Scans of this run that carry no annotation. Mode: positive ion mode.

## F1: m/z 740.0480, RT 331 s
120.0816	204
159.0901	182
177.0862	176
184.0722	154
227.1071	231
242.1489	180
403.1837	999
404.1935	206
587.7806	182
737.3970	158

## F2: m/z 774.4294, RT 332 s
132.1043	217
184.0710	298
215.1357	202
243.1323	999
261.1400	383
355.2368	233
374.2265	253
644.3931	208
708.8817	432
709.3904	230

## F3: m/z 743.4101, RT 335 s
184.0718	386
227.1726	147
544.3218	382
552.2545	149
590.8514	159
605.5516	898
606.5546	347
696.8658	166
740.1883	173
743.4078	999

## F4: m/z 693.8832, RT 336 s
199.1806	137
217.1158	122
409.1713	131
443.2235	92
466.7708	102
539.8259	97
589.8248	92
662.2571	129
674.6949	104
693.8825	999

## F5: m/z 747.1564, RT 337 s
86.0954	287
182.0797	260
184.0721	974
283.1284	327
579.2856	164
605.5495	999
606.5428	376
740.1575	182
743.6585	676
743.9094	268

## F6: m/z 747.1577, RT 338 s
182.0792	196
184.0719	642
283.1289	424
605.5453	999
606.5474	400
736.1407	143
743.3989	305
743.6574	295
743.9086	273
744.5924	188

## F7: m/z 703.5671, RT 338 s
159.0910	63
184.0736	999
185.0745	101
215.1367	116
217.1384	97
264.2703	80
279.2619	124
302.1291	58
339.2843	337
340.2879	59

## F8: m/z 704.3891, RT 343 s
104.0516	93
184.0724	999
217.1326	96
228.1310	76
339.2868	987
340.2888	108
364.2629	230
561.5205	94
702.5435	127
704.3858	513

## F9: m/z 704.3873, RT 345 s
184.0722	999
185.0781	61
339.2886	400
340.2903	95
341.2883	54
364.2640	78
365.2635	70
466.2816	53
561.5269	81
704.3894	328

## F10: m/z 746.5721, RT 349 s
136.0732	133
165.0637	73
184.0729	999
258.1381	121
283.1287	81
387.2928	72
513.8174	58
605.5484	660
606.5522	208
744.5967	60

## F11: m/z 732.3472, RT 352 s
86.0979	679
104.0546	209
184.0741	789
337.2684	239
339.2865	999
392.2938	220
512.2513	203
591.5683	453
659.3143	753
661.3108	289

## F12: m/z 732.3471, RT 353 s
86.0962	370
184.0733	398
269.1125	589
339.2889	999
342.2001	282
362.1370	304
512.2480	405
589.5527	382
659.3193	888
660.3146	317

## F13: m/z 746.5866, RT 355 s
184.0729	999
203.0995	59
204.0876	65
309.1313	64
605.5494	879
606.5494	294
696.7552	57
733.1599	70
744.5876	74
744.9852	61

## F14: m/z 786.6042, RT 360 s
131.1109	43
184.0730	862
185.0751	55
249.2609	44
265.2519	87
267.2652	43
341.3137	58
603.5301	258
605.5519	999
606.5601	153

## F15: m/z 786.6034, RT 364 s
184.0733	852
265.2572	67
339.2837	57
341.3026	81
352.2862	86
603.5346	362
604.5353	102
605.5469	999
606.5504	185
786.5967	57

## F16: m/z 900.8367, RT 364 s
123.0383	112
229.1548	999
499.2949	146
625.5222	163
627.5251	245
635.3428	108
735.3948	120
825.4534	108
848.9765	170
849.4818	103

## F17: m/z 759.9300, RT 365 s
138.0525	230
184.0728	999
185.0742	250
274.0894	707
292.0978	408
339.2870	512
366.1387	461
520.5060	271
577.5175	334
617.5855	297

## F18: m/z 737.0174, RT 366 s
184.0721	648
323.1462	110
387.1983	126
415.2068	190
437.1946	999
438.1868	166
453.1777	136
500.7587	121
526.2625	109
734.5634	181

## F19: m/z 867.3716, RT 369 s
437.1917	54
453.1665	999
454.1701	256
455.1678	123

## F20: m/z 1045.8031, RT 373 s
136.0759	367
267.1134	213
283.1299	785
295.1089	153
414.1689	999
415.1723	232
513.2298	399
514.2320	190
857.4053	252
1043.3584	199

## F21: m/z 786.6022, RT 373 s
184.0730	943
185.0806	76
265.2496	50
339.2870	75
603.5337	236
604.5320	54
605.5493	999
606.5504	127
786.5942	83

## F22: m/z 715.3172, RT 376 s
184.0728	334
280.2587	132
297.1237	58
299.2661	63
339.2893	81
340.2813	68
437.1848	68
647.4362	67
659.3060	67
715.3190	999

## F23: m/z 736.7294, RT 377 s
161.0930	226
184.0723	999
249.1584	248
277.1534	220
314.1464	153
332.1593	153
437.1924	203
518.2985	203
560.3132	158
669.8566	176

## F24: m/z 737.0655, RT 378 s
136.0740	574
184.0726	999
243.1054	310
249.1597	382
277.1533	797
518.2925	347
595.8267	371
596.3298	295
669.3616	320
734.5645	356

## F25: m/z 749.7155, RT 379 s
136.0766	173
184.0731	999
249.1598	237
283.1283	119
361.2717	429
605.5490	864
606.5549	476
607.5562	143
746.6057	290
747.6017	187

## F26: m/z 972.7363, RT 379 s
264.2651	393
265.2701	134
339.2847	176
343.1965	106
612.6216	97
630.6136	999
631.6155	175
632.6237	203
954.7227	302
955.7192	126

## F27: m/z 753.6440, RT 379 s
120.0656	374
136.0761	641
187.1472	327
283.1303	356
337.2709	409
361.2745	999
362.2775	304
392.2916	524
613.5546	580
614.5513	280

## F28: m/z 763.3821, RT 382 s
184.0723	999
187.1446	333
274.0928	230
343.1980	381
344.2023	186
366.1378	255
577.5165	258
579.5278	178
760.5802	384
761.5806	210

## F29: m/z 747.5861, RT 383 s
184.0726	999
185.0790	67
605.5471	365
606.5522	184

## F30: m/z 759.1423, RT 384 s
136.0747	167
184.0716	999
187.1426	160
274.0912	193
337.2745	207
339.2906	190
366.1355	235
420.3282	149
520.5007	179
577.5184	184

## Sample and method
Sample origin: Homo sapiens
Instrument: maXis
Run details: material: sputum; method: Bruker maXis Impact II, C18 reversed-phase LC-MS/MS; clinical group: cystic fibrosis; extract: ethyl acetate and methanol
Data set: Longitudinal CF Sputum Samples
